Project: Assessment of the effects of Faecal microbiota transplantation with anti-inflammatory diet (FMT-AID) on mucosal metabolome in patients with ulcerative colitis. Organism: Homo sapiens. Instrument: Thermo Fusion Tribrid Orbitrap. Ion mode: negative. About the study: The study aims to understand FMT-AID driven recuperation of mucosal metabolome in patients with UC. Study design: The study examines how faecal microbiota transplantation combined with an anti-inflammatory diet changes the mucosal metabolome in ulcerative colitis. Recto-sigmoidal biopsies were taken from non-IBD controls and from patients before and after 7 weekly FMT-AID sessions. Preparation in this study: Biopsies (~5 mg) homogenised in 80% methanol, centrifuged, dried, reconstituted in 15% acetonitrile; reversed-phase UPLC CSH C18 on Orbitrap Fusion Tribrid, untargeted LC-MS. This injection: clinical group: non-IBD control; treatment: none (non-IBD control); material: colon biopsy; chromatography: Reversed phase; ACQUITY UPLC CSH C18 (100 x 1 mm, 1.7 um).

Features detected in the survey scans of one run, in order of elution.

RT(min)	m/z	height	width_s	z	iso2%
9.63	277.1447	8.6e3	51	-	-
9.66	215.1289	9.4e4	7	-	-
9.66	248.9606	7.1e4	26	-	-
9.66	405.2647	6.3e4	7	-	-
9.66	636.3497	6.2e4	25	1	-
9.66	91.0051	4.6e4	34	-	-
9.66	91.0052	3.4e4	16	-	-
9.66	434.2660	2.7e4	7	-	-
9.66	437.2673	2.1e4	11	-	-
9.66	322.1146	1.8e4	85	-	-
9.66	231.0516	1.8e4	66	-	-
9.66	378.9186	1.7e4	19	-	-
9.66	496.2676	1.6e4	11	-	-
9.66	258.9160	1.5e4	21	-	-
9.66	185.0384	1.2e4	26	-	-
9.66	329.1970	1.2e4	14	-	-
9.66	315.1275	1.2e4	37	-	-
9.66	621.3064	1.1e4	11	-	-
9.69	379.2492	7.4e4	7	-	-
9.69	335.2229	4.2e4	7	-	-
9.69	224.0929	3.3e4	7	-	-
9.69	129.9756	3.3e4	12	-	-
9.69	90.9942	2.7e4	14	-	-
9.69	307.1550	2.6e4	18	-	-
9.69	702.4857	2.1e4	10	-	-
9.69	102.9566	2.1e4	60	-	-
9.69	473.2521	1.9e4	7	-	-
9.69	171.0121	1.4e4	62	-	-
9.69	338.1434	1.2e4	7	-	-
9.69	325.1484	1.1e4	14	-	-
9.69	213.9639	1.0e4	10	-	-
9.72	413.2183	8.0e4	9	-	-
9.72	343.1399	5.3e4	9	-	-
9.72	399.2025	4.1e4	9	-	-
9.72	227.1654	3.9e4	5	-	-
9.72	491.2288	3.5e4	7	-	-
9.72	255.1603	3.4e4	10	-	-
9.72	179.0713	3.2e4	14	-	-
9.72	202.9970	3.1e4	57	-	-
9.72	295.1554	2.3e4	10	-	-
9.72	558.3333	2.3e4	25	-	-
9.72	297.1709	2.3e4	10	-	-
9.72	436.2831	2.2e4	55	-	-
9.72	239.0675	2.2e4	10	-	-
9.72	331.2492	2.1e4	9	-	-
9.72	499.2932	1.9e4	87	-	-
9.72	172.9914	1.7e4	75	-	-
9.72	581.2391	1.5e4	28	-	-
9.72	498.2624	1.5e4	17	-	-
9.75	383.1842	5.1e4	9	-	-
9.75	506.3253	3.1e4	25	-	-
9.75	282.0985	3.0e4	9	-	-
9.75	329.2397	2.2e4	25	-	-
9.75	397.2264	1.6e4	89	-	-
9.75	508.3405	1.6e4	26	-	-
9.75	430.3175	1.5e4	7	-	-
9.75	238.0775	9.7e3	18	-	-
9.78	435.3491	5.9e4	7	-	-
9.78	387.1946	3.0e4	11	-	-
9.78	257.1397	1.1e4	39	-	-
9.81	349.2022	7.2e4	9	-	-
9.81	213.1496	5.0e4	14	-	-
9.81	172.9579	5.0e4	11	-	-
9.81	218.9635	3.9e4	11	-	-
9.81	108.8122	2.9e4	7	-	-
9.81	480.3286	1.3e4	9	-	-
9.84	173.5391	6.2e4	16	-	-
9.84	480.2861	1.9e4	18	-	-
9.84	525.2822	1.4e4	12	-	-
9.84	654.3084	8.7e3	17	-	-
9.87	678.4856	6.5e4	18	1	-
9.87	464.3020	6.4e4	7	-	-
9.87	311.1858	5.1e4	7	-	-
9.87	453.2353	4.5e4	9	-	-
9.87	303.2210	2.9e4	14	-	-
9.87	249.1134	2.8e4	11	-	-
9.87	616.2847	2.2e4	23	-	-
9.87	855.5630	1.5e4	11	-	-
9.87	281.1759	1.4e4	11	-	-
9.90	257.1760	9.4e4	7	-	-
9.90	241.1446	7.7e4	11	-	-
9.90	451.1637	4.0e4	23	1	46
9.90	717.4379	3.8e4	14	1	-
9.90	193.0999	1.9e4	32	-	-
9.90	269.1761	1.7e4	21	-	-
9.90	283.2434	1.6e4	23	-	-
9.90	301.2024	1.1e4	18	-	-
9.90	502.2847	9.2e3	12	-	-
9.93	303.2229	3.5e4	21	-	-
9.93	374.3278	2.7e4	7	-	-
9.93	313.0787	2.4e4	7	-	-
9.93	238.0722	2.0e4	9	-	-
9.93	480.4253	1.8e4	16	-	-
9.93	449.1633	1.6e4	18	-	-
9.93	448.1559	1.4e4	16	-	-
9.93	417.2137	1.3e4	16	-	-
9.93	305.1757	1.2e4	12	-	-
9.93	120.0770	1.1e4	12	-	-
9.93	213.0153	1.0e4	21	-	-
9.96	433.1910	7.0e4	23	1	-
9.96	607.4735	4.6e4	16	1	-
9.96	337.1331	3.9e4	7	-	-
9.96	401.1490	3.6e4	7	-	-
9.96	580.2351	3.5e4	21	-	-
9.96	343.2126	3.4e4	11	-	-
9.96	303.1737	2.8e4	12	-	-
9.96	439.2077	2.2e4	20	-	-
9.96	376.9854	2.1e4	7	-	-
9.96	432.1610	1.7e4	23	-	-
9.96	961.6276	1.6e4	14	-	-
9.96	88.0403	9.0e3	12	-	-
9.99	488.3147	6.6e4	27	1	-
9.99	243.1967	5.4e4	7	-	-
9.99	490.1664	5.1e4	25	1	-
9.99	690.3962	3.7e4	20	1	-
9.99	300.2546	3.6e4	11	-	-
9.99	334.0910	3.4e4	7	-	-
9.99	303.2434	3.2e4	20	-	-
9.99	287.2230	2.7e4	35	-	-
9.99	480.3359	1.6e4	20	-	-
9.99	327.2182	1.6e4	43	-	-
9.99	610.2678	1.1e4	14	-	-
10.02	328.7642	9.5e4	7	-	-
10.02	330.7621	9.2e4	7	-	-
10.02	309.2072	7.1e4	9	-	-
10.02	574.4227	6.8e4	25	1	-
10.02	349.2384	4.0e4	21	-	-
10.02	339.2096	3.6e4	20	-	-
10.02	326.7662	2.9e4	7	-	-
10.02	422.1323	1.7e4	14	-	-
10.02	130.9285	1.4e4	11	-	-
10.02	195.1391	1.3e4	27	-	-
10.02	75.8080	1.2e4	12	-	-
10.02	353.2335	1.1e4	7	-	-
10.04	303.2911	2.0e4	20	-	-
10.04	259.1917	1.9e4	32	-	-
10.04	364.1252	1.8e4	98	-	-
10.04	245.1760	1.5e4	25	-	-
10.04	301.2388	1.1e4	16	-	-
10.04	315.2177	1.0e4	25	-	-
10.04	255.1242	9.9e3	23	-	-
10.04	103.0035	9.0e3	12	-	-
10.04	118.9326	8.4e3	16	-	-
10.07	239.1654	8.0e4	7	-	-
10.07	361.2424	5.1e4	7	-	-
10.07	264.0879	4.5e4	7	-	-
10.07	435.2965	4.1e4	12	-	-
10.07	666.3962	2.6e4	12	1	-
10.07	303.2455	2.6e4	12	-	-
10.07	253.0831	2.3e4	7	-	-
10.07	240.1324	1.4e4	27	-	-
10.07	389.2542	1.3e4	16	-	-
10.07	215.1289	1.3e4	14	-	-
10.07	295.1917	1.2e4	33	-	-
10.07	117.9248	1.1e4	68	-	-
10.10	491.2763	8.0e4	7	-	-
10.10	271.1916	6.5e4	9	-	-
10.10	367.1916	4.4e4	9	-	-
10.10	283.1916	3.3e4	20	-	-
10.10	660.3691	2.5e4	21	-	-
10.10	325.2384	2.3e4	23	-	-
10.10	307.1914	1.9e4	11	-	-
10.10	302.6336	1.9e4	48	-	-
10.10	291.1644	1.4e4	25	-	-
10.10	325.1483	1.4e4	73	-	-
10.10	398.1323	1.2e4	7	-	-
10.10	667.0631	1.1e4	71	3	-
10.10	289.1481	1.0e4	57	-	-
10.13	391.2702	9.5e4	9	1	-
10.13	247.1705	5.6e4	9	-	-
10.13	173.5379	5.5e4	25	-	-
10.13	365.2699	4.0e4	9	-	-
10.13	239.0675	2.7e4	7	-	-
10.13	341.2334	2.6e4	21	-	-
10.13	347.1995	2.6e4	11	-	-
10.13	130.9285	1.4e4	57	-	-
10.13	297.2076	1.3e4	20	-	-
10.13	409.1910	1.0e4	14	-	-
10.16	645.3398	8.8e4	9	-	-
10.16	448.3071	6.9e4	7	-	-
10.16	335.2229	6.9e4	16	1	-
10.16	267.1967	6.6e4	7	-	-
10.16	443.2569	3.7e4	7	-	-
10.16	337.2386	3.3e4	12	-	-
10.16	424.1562	1.4e4	12	-	-
10.16	255.1967	1.3e4	39	-	-
10.16	227.1654	1.1e4	16	-	-
10.16	342.2473	1.1e4	21	-	-
10.19	402.3590	5.9e4	9	-	-
10.19	389.2370	5.6e4	14	-	-
10.19	535.3602	3.0e4	27	-	-
10.19	377.2102	2.1e4	11	-	-
10.19	135.0309	1.1e4	21	-	-
10.22	315.1966	4.1e4	9	-	-
10.22	407.1875	2.5e4	73	-	-
10.22	546.2824	1.9e4	57	-	-
10.22	198.9316	1.4e4	78	-	-
10.22	333.1356	1.2e4	60	-	-
10.22	441.2502	1.1e4	11	-	-
10.25	600.3240	6.0e4	59	-	-
10.25	466.1666	4.0e4	18	1	-
10.25	427.1639	3.2e4	16	-	-
10.25	452.3147	3.0e4	18	-	-
10.25	171.1026	2.5e4	80	-	-
10.25	580.4950	2.3e4	39	-	-
10.25	325.1958	2.0e4	27	-	-
10.25	408.1611	1.8e4	18	-	-
10.25	356.9793	1.4e4	16	-	-
10.25	429.1592	1.3e4	11	-	-
10.25	520.2684	1.2e4	34	-	-
10.25	178.9490	1.2e4	41	-	-
10.25	138.0559	1.1e4	30	-	-
10.25	249.1134	9.5e3	36	-	-
10.25	416.2289	9.3e3	11	-	-
10.25	872.5648	8.3e3	11	-	-
10.28	317.2123	9.6e4	9	-	-
10.28	619.2892	9.0e4	77	-	-
10.28	597.3049	8.3e4	59	1	-
10.28	571.2891	7.5e4	75	1	-
10.28	509.2885	7.1e4	77	-	-
10.28	498.2896	6.2e4	73	-	-
10.28	477.2498	5.8e4	9	-	-
10.28	276.1970	5.7e4	5	-	-
10.28	666.0601	2.4e4	89	-	-
10.28	595.2892	2.4e4	75	-	-
10.28	471.2424	2.1e4	64	-	-
10.28	311.1791	1.9e4	50	-	-
10.28	621.3063	1.7e4	68	-	-
10.28	369.2284	1.7e4	12	-	-
10.28	305.2122	1.4e4	7	-	-
10.28	235.9262	1.3e4	36	-	-
10.28	617.3452	1.3e4	7	-	-
10.28	232.9319	1.3e4	107	-	-
10.28	510.2530	1.2e4	99	-	-
10.28	800.5455	1.2e4	27	-	-
10.28	424.2552	1.1e4	9	-	-
10.28	147.0298	9.5e3	29	-	-
10.28	412.9665	8.2e3	48	-	-
10.31	483.2729	8.8e4	77	-	-
10.31	383.2230	6.1e4	9	-	-
10.31	380.2210	4.4e4	7	-	-
10.31	830.5930	3.7e4	43	-	-
10.31	476.3148	2.0e4	14	-	-
10.31	187.9418	1.6e4	96	-	-
10.31	260.9165	1.6e4	41	-	-
10.31	189.9315	1.6e4	55	-	-
10.31	515.3051	1.3e4	32	-	-
10.31	537.3263	1.3e4	69	-	-
10.31	175.0782	1.2e4	208	-	-
10.31	205.0718	1.1e4	30	-	-
10.31	852.5769	1.1e4	23	-	-
10.31	221.0819	8.5e3	20	-	-
10.34	231.9318	9.6e4	107	-	-
10.34	241.1810	9.2e4	9	-	-
10.34	393.1719	4.9e4	69	-	-
10.34	377.2730	4.0e4	69	-	-
10.34	409.2362	2.4e4	128	-	-
10.34	155.0016	1.5e4	75	-	-
10.34	226.9661	1.1e4	27	-	-
10.34	164.9272	1.0e4	14	-	-
10.34	405.2412	1.0e4	94	-	-
10.34	626.3680	1.0e4	7	-	-
10.34	156.0665	9.4e3	20	-	-
10.34	178.9773	8.8e3	29	-	-
10.37	192.9288	8.4e4	37	-	-
10.37	146.9232	5.1e4	43	-	-
10.37	415.2257	4.3e4	112	-	-
10.37	194.9243	3.3e4	37	-	-
10.37	620.2925	3.0e4	66	-	-
10.37	339.1639	2.2e4	62	-	-
10.37	365.1404	2.0e4	53	-	-
10.37	574.3129	1.6e4	14	-	-
10.37	531.2730	1.3e4	68	-	-
10.37	445.2725	9.1e3	16	-	-
10.37	159.9468	8.4e3	16	-	-
10.40	589.3498	8.5e4	5	-	-
10.40	803.5646	4.9e4	39	-	-
10.40	339.2151	3.2e4	9	-	-
10.40	314.1679	2.4e4	87	-	-
10.40	305.1891	1.8e4	9	-	-
10.40	467.3144	1.4e4	89	-	-
10.40	601.3260	1.4e4	66	-	-
10.43	536.2995	5.3e4	12	1	-
10.43	327.1639	3.2e4	77	-	-
10.43	850.5614	2.7e4	36	1	-
10.43	742.5401	2.5e4	62	1	-
10.43	484.2765	2.3e4	71	-	-
10.43	328.1622	2.1e4	73	-	-
10.43	303.2003	1.9e4	121	-	-
10.43	806.5829	1.8e4	57	-	-
10.43	207.1027	1.8e4	21	-	-
10.43	450.2710	1.8e4	45	-	-
10.43	566.3471	1.6e4	32	-	-
10.43	885.5510	1.0e4	46	-	-
10.46	376.1556	7.0e4	7	-	-
10.46	267.1967	5.3e4	11	-	-
10.46	341.1794	5.3e4	78	-	-
10.46	401.2464	4.7e4	110	-	-
10.46	788.5457	3.6e4	68	1	-
10.46	510.2925	2.3e4	69	-	-
10.46	325.1728	2.3e4	39	-	-
10.46	367.1586	2.2e4	83	-	-
10.46	831.5965	1.9e4	48	1	-
10.46	405.2050	1.6e4	7	-	-
10.46	482.3032	1.4e4	50	-	-
10.46	455.2482	1.3e4	41	-	-
10.46	353.1795	1.3e4	91	-	-
10.46	740.5247	1.3e4	32	-	-
10.46	339.1879	1.3e4	101	-	-
10.46	341.2700	1.2e4	11	-	-
10.46	578.3465	1.2e4	30	-	-
10.46	325.2494	1.2e4	41	-	-
10.46	140.0352	1.0e4	37	-	-
10.46	145.9308	1.0e4	34	-	-
10.46	123.0086	9.9e3	45	-	-
10.46	148.9389	9.7e3	20	-	-
10.49	522.2839	8.9e4	71	-	-
10.49	229.1810	8.2e4	20	-	-
10.49	423.2519	4.2e4	121	-	-
10.49	306.1171	4.2e4	7	-	-
10.49	854.5927	3.6e4	45	1	-
10.49	375.2389	2.2e4	12	-	-
10.49	779.5642	2.0e4	52	-	-
10.49	311.1580	1.8e4	48	-	-
10.49	764.5245	1.7e4	57	-	-
10.49	768.5459	1.2e4	66	-	-
10.49	263.1655	1.2e4	9	-	-
10.52	317.2123	8.3e4	11	1	-
10.52	343.2280	6.3e4	11	-	-
10.52	378.2418	3.5e4	14	-	-
10.52	435.2881	2.3e4	96	-	-
10.52	405.2777	1.6e4	98	-	-
10.52	481.3536	1.2e4	9	-	-
10.52	214.0486	8.7e3	27	-	-
10.55	243.1967	8.9e4	7	-	-
10.55	655.3606	8.8e4	7	1	-
10.55	743.4132	6.9e4	7	1	-
10.55	511.3040	2.9e4	71	-	-
10.55	283.2281	2.6e4	14	-	-
10.55	394.2366	2.4e4	7	-	-
10.55	276.1721	1.5e4	64	-	-
10.55	376.2342	1.3e4	92	-	-
10.55	162.9823	1.3e4	141	-	-
10.55	273.2074	1.0e4	12	-	-
10.58	323.1691	4.3e4	71	-	-
10.58	407.2570	4.0e4	20	-	-
10.58	358.1450	3.6e4	7	-	-
10.58	173.9261	3.2e4	27	-	-
10.58	392.2290	3.0e4	126	-	-
10.58	355.1952	2.6e4	90	-	-
10.58	315.1966	2.3e4	7	-	-
10.58	129.9362	2.2e4	27	-	-
10.58	448.2473	2.0e4	11	-	-
10.58	379.2688	1.1e4	61	-	-
10.61	653.3448	5.9e4	7	-	-
10.61	586.3155	5.4e4	7	-	-
10.61	767.5433	5.3e4	64	-	-
10.61	437.2911	5.0e4	9	1	-
10.61	778.5608	3.7e4	57	-	-
10.61	335.2636	2.0e4	94	-	-
10.61	355.3217	1.8e4	12	-	-
10.61	550.3151	1.6e4	32	-	-
10.61	566.2503	9.5e3	12	-	-
10.61	438.2709	9.0e3	14	-	-
10.61	193.0870	7.9e3	14	-	-
10.64	345.2436	8.4e4	9	-	-
10.64	301.1662	5.6e4	7	-	-
10.64	285.2437	5.0e4	11	-	-
10.64	348.1706	4.6e4	7	-	-
10.64	337.1430	3.3e4	7	-	-
10.64	552.3675	2.6e4	11	-	-
10.64	311.1588	1.6e4	28	-	-
10.67	360.1607	6.0e4	7	1	-
10.67	416.3384	4.1e4	11	-	-
10.67	372.3121	3.2e4	14	-	-
10.67	749.5829	1.3e4	30	-	-
10.70	475.3067	4.3e4	7	-	-
10.70	606.3028	3.9e4	9	-	-
10.70	523.2874	2.4e4	64	-	-
10.70	503.2652	2.1e4	32	-	-
10.70	168.0302	9.1e3	16	-	-
10.70	242.1763	8.7e3	25	-	-
10.70	142.9288	8.5e3	28	-	-
10.70	481.2560	7.5e3	14	-	-
10.73	449.2676	8.0e4	119	-	-
10.73	325.1733	2.1e4	28	-	-
10.73	564.2403	2.0e4	9	-	-
10.73	311.1794	1.7e4	23	-	-
10.73	361.2057	1.5e4	7	-	-
10.73	416.2291	1.1e4	27	-	-
10.73	321.2203	1.0e4	84	-	-
10.73	773.5341	9.7e3	14	-	-
10.73	134.9217	9.5e3	9	-	-
10.76	568.2659	5.4e4	12	1	-
10.76	532.3023	4.5e4	12	1	-
10.76	395.2440	3.4e4	7	-	-
10.76	333.1842	2.5e4	7	-	-
10.76	421.2269	2.5e4	73	-	-
10.76	325.1956	2.1e4	34	-	-
10.76	295.1375	1.6e4	75	-	-
